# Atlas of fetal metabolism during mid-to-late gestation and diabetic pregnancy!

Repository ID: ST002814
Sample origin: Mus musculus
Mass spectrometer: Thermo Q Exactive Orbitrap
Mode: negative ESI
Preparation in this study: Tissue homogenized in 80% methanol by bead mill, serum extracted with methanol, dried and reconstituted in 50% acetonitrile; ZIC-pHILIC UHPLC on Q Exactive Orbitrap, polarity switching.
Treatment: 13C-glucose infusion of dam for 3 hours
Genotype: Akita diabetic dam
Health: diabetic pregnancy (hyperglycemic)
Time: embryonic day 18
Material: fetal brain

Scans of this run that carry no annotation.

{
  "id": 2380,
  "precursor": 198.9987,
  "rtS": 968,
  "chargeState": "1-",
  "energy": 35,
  "peaks": [[58.9924, 23], [68.9942, 28], [128.9953, 100], [146.9860, 14], [154.9588, 6]]
}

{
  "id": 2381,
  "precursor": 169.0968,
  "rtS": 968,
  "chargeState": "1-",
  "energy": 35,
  "peaks": [[52.9605, 7], [56.0288, 6], [71.0122, 7], [125.0959, 17], [142.1229, 9], [147.8546, 6], [162.1066, 8], [169.0974, 100]]
}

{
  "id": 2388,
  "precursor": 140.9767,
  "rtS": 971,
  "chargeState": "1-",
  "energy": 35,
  "peaks": [[56.9944, 11], [60.9915, 5], [74.9923, 100], [75.9932, 6]]
}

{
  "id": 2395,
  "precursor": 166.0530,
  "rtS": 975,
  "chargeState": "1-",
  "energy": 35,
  "peaks": [[56.9943, 3], [60.9916, 9], [68.9943, 15], [79.9558, 37], [80.9637, 3], [122.9660, 32], [140.9765, 14], [166.0528, 100]]
}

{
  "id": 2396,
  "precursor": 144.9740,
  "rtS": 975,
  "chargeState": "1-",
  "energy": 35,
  "peaks": [[56.9944, 100], [60.9917, 11], [100.9842, 15]]
}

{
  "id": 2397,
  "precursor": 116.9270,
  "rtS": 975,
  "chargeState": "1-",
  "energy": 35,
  "peaks": [[59.0124, 3], [60.9917, 48], [72.9682, 19], [73.0279, 16], [74.9922, 3], [99.9243, 17], [116.9270, 100]]
}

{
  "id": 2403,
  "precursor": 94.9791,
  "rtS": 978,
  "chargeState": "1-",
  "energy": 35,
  "peaks": [[76.9685, 100], [94.9790, 64]]
}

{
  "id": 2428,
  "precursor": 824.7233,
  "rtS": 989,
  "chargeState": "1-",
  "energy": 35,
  "peaks": [[75.9394, 17], [258.1695, 22], [476.9872, 25], [612.7915, 100], [718.7729, 27]]
}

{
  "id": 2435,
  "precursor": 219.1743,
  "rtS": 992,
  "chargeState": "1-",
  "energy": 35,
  "peaks": [[219.0914, 1], [219.1294, 1], [219.1744, 100], [219.2464, 1], [219.2694, 1]]
}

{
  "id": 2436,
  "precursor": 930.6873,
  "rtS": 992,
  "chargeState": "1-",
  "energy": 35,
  "peaks": [[83.9192, 22], [96.8674, 21], [275.9543, 22], [325.7488, 26], [384.9878, 22], [456.1578, 25], [611.6145, 30], [612.7935, 36], [718.7607, 100]]
}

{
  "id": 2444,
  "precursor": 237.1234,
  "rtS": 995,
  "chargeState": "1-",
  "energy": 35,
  "peaks": [[50.0672, 4], [62.0166, 3], [86.9878, 4], [166.0541, 12], [188.9381, 8], [193.1345, 14], [206.9494, 6], [213.8348, 4], [237.1236, 100]]
}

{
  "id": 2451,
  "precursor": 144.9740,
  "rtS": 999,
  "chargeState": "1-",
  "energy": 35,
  "peaks": [[56.9944, 100], [60.9916, 14], [100.9841, 18]]
}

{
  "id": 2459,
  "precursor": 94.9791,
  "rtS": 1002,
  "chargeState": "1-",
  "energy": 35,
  "peaks": [[76.9685, 100], [94.9791, 67]]
}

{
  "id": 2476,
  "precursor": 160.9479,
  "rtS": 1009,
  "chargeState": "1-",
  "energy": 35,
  "peaks": [[60.9917, 100], [72.9682, 65], [116.9581, 14]]
}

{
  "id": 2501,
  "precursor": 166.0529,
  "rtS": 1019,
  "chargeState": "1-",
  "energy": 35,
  "peaks": [[56.9943, 5], [60.9916, 14], [68.9942, 27], [79.9558, 32], [80.9636, 4], [122.0310, 2], [122.9660, 50], [140.9766, 25], [166.0529, 100]]
}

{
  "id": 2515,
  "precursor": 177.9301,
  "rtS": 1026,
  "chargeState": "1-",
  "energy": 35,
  "peaks": [[50.3371, 67], [52.9313, 66], [68.7072, 92], [69.1256, 85], [91.2438, 100], [142.3481, 84], [142.5429, 90]]
}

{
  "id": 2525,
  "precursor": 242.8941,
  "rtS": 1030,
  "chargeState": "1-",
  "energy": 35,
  "peaks": [[60.9917, 100], [119.9374, 8], [137.0601, 6], [142.1646, 6], [154.9138, 41], [172.9248, 20], [198.9038, 10], [218.1891, 6]]
}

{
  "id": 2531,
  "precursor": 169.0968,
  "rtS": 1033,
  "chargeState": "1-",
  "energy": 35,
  "peaks": [[98.0297, 11], [125.0953, 18], [169.0970, 100]]
}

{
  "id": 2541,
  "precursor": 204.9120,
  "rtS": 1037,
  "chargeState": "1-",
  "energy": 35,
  "peaks": [[56.9944, 78], [59.9838, 18], [72.9683, 10], [99.0412, 4], [114.9634, 21], [120.9708, 4], [204.9122, 100]]
}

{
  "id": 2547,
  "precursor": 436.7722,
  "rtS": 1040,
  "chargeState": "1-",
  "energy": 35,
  "peaks": [[72.9683, 4], [236.8602, 100]]
}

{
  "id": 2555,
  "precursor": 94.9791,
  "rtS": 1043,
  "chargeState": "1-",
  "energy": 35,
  "peaks": [[76.9685, 100], [94.9791, 63]]
}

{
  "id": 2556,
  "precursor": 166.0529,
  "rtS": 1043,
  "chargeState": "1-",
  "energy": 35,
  "peaks": [[60.9915, 5], [68.9942, 20], [79.9558, 33], [80.9636, 3], [122.0315, 2], [122.9661, 14], [140.9767, 6], [166.0528, 100]]
}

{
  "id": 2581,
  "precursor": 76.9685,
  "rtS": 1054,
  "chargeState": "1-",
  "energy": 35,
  "peaks": [[59.9839, 2], [76.9685, 100]]
}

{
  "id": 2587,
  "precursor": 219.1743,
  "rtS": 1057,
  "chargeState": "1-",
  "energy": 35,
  "peaks": [[60.9915, 1], [156.9122, 1], [219.1745, 100]]
}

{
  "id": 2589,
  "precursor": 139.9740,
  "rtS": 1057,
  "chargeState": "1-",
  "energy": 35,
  "peaks": [[60.9917, 60], [72.9681, 17], [74.9922, 11], [76.9377, 6], [78.9575, 24], [95.9841, 100], [132.9386, 8]]
}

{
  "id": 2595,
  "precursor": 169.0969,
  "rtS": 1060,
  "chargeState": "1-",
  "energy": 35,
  "peaks": [[108.9116, 8], [125.0962, 10], [169.0976, 100]]
}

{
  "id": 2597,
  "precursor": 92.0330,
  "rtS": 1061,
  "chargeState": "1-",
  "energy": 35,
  "peaks": [[50.0066, 7], [60.0534, 7], [73.0101, 14], [75.9887, 16], [92.0330, 100]]
}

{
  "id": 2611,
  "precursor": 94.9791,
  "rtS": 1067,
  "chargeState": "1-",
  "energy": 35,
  "peaks": [[76.9685, 100], [94.9791, 60]]
}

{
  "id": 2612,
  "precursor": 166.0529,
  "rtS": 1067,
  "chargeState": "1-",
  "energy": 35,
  "peaks": [[68.9943, 20], [79.9558, 37], [80.9635, 3], [122.0314, 2], [166.0529, 100]]
}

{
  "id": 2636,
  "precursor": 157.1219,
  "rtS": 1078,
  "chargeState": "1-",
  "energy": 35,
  "peaks": [[74.9923, 61], [75.9931, 10], [90.9698, 36], [113.0589, 3], [117.0398, 4], [129.8388, 3], [157.1220, 100]]
}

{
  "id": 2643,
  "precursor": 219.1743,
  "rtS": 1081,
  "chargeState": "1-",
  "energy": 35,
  "peaks": [[219.0915, 1], [219.1293, 1], [219.1744, 100], [219.2687, 1]]
}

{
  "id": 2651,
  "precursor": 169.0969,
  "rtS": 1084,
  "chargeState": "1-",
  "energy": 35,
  "peaks": [[94.9921, 6], [125.0959, 12], [169.0969, 100]]
}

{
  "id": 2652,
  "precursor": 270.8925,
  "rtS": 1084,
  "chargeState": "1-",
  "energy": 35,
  "peaks": [[166.0529, 5], [214.9249, 7], [252.8792, 27], [270.8916, 100]]
}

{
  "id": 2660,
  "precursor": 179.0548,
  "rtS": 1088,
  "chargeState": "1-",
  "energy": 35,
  "peaks": [[71.0126, 16], [78.9576, 24], [87.0074, 49], [90.9219, 19], [94.9799, 21], [94.9914, 100], [108.9326, 49], [134.9716, 27], [161.0438, 36], [179.0547, 61]]
}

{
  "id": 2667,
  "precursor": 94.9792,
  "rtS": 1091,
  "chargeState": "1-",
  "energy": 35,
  "peaks": [[76.9685, 100], [94.9791, 64]]
}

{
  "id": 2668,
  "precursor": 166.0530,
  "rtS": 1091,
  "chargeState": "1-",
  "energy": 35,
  "peaks": [[60.9915, 2], [68.9942, 15], [79.9558, 36], [80.9635, 4], [122.9660, 7], [140.9765, 4], [166.0528, 100]]
}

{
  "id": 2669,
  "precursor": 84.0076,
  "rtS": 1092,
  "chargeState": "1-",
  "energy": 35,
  "peaks": [[55.4710, 100], [56.1278, 91]]
}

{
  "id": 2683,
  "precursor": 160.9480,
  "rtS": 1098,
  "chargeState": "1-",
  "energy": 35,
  "peaks": [[60.9916, 100], [72.9682, 62], [94.9625, 6], [94.9915, 6], [116.9582, 15], [120.9707, 47]]
}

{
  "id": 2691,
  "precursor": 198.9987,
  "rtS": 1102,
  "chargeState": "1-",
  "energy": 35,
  "peaks": [[58.9924, 19], [68.9942, 28], [128.9953, 100], [146.9862, 14], [154.9583, 12]]
}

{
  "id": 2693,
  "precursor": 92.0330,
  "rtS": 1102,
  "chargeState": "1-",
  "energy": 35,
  "peaks": [[61.0383, 7], [73.0100, 9], [75.9891, 7], [92.0329, 100]]
}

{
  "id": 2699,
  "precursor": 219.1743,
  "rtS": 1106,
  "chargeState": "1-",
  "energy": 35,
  "peaks": [[78.9575, 1], [219.1744, 100]]
}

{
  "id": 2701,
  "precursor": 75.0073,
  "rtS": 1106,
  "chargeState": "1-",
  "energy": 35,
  "peaks": [[52.1957, 2], [65.1982, 3], [68.8004, 3], [72.9917, 4], [73.0279, 4], [75.0073, 100]]
}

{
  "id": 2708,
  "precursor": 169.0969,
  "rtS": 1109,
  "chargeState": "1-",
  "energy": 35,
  "peaks": [[61.9557, 8], [71.0125, 8], [125.0955, 27], [142.1223, 10], [169.0969, 100]]
}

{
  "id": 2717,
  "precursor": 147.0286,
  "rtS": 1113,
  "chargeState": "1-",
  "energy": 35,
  "peaks": [[50.7803, 46], [60.3432, 48], [64.6395, 53], [80.2189, 52], [122.5356, 66], [147.0281, 100]]
}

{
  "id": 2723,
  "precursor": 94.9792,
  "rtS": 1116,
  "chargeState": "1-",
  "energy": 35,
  "peaks": [[76.9685, 100], [94.9791, 68]]
}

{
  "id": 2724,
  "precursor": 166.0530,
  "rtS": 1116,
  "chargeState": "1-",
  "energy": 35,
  "peaks": [[60.9917, 2], [68.9942, 13], [79.9558, 38], [80.9636, 3], [122.9660, 9], [140.9764, 4], [166.0529, 100]]
}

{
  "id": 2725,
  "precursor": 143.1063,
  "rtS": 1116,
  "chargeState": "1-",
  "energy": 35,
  "peaks": [[76.9899, 37], [78.9986, 9], [99.0437, 9], [99.9241, 27], [143.1062, 100]]
}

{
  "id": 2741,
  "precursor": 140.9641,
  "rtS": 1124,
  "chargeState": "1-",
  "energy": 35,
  "peaks": [[74.9923, 100], [75.9934, 5]]
}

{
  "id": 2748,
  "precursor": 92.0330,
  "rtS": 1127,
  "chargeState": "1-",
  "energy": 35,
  "peaks": [[51.6081, 6], [55.6619, 6], [73.0100, 16], [75.9888, 14], [86.5556, 6], [92.0330, 100]]
}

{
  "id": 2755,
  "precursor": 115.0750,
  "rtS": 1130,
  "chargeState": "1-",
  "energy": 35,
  "peaks": [[59.0123, 9], [68.9944, 9], [71.0124, 85], [71.0487, 12], [74.9922, 14], [98.0382, 6], [99.9241, 6], [115.0750, 100]]
}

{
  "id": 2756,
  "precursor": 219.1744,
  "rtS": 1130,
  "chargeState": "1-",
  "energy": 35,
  "peaks": [[219.0894, 1], [219.1401, 1], [219.1745, 100], [219.2491, 1], [219.2715, 1]]
}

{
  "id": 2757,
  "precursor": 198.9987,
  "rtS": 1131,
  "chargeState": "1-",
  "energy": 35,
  "peaks": [[58.9924, 21], [68.9943, 23], [128.9954, 100], [146.9860, 17], [154.9582, 12]]
}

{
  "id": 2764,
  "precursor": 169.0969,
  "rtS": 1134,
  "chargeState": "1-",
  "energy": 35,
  "peaks": [[71.0126, 11], [94.9917, 16], [125.0956, 20], [169.0967, 100]]
}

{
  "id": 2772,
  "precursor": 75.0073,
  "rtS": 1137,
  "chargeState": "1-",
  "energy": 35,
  "peaks": [[50.1832, 3], [53.5589, 3], [53.8149, 3], [54.3704, 3], [60.7154, 3], [60.9651, 3], [72.9916, 4], [73.0274, 3], [75.0073, 100]]
}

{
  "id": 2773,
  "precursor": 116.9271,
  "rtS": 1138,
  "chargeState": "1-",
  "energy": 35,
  "peaks": [[60.9917, 100], [72.9682, 46], [73.0280, 28], [74.9924, 11], [90.9700, 5], [99.9243, 18], [116.9270, 73]]
}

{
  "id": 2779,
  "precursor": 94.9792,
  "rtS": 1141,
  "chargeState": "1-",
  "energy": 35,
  "peaks": [[76.9685, 100], [94.9792, 67]]
}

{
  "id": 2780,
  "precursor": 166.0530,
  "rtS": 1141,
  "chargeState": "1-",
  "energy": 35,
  "peaks": [[60.9916, 3], [68.9943, 11], [79.9558, 37], [80.9638, 3], [122.9661, 10], [140.9765, 4], [166.0529, 100]]
}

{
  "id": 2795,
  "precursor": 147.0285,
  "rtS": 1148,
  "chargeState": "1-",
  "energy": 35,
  "peaks": [[75.0063, 47], [91.8811, 53], [104.0840, 58], [109.8412, 45], [147.0278, 100]]
}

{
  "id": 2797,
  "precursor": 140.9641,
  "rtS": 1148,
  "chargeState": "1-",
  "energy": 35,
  "peaks": [[56.9944, 4], [74.9923, 100], [75.9930, 8]]
}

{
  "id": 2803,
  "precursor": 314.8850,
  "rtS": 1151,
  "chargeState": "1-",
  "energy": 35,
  "peaks": [[64.5595, 6], [91.2407, 12], [92.6119, 7], [98.3658, 8], [274.8928, 9], [296.8733, 100], [314.8848, 88]]
}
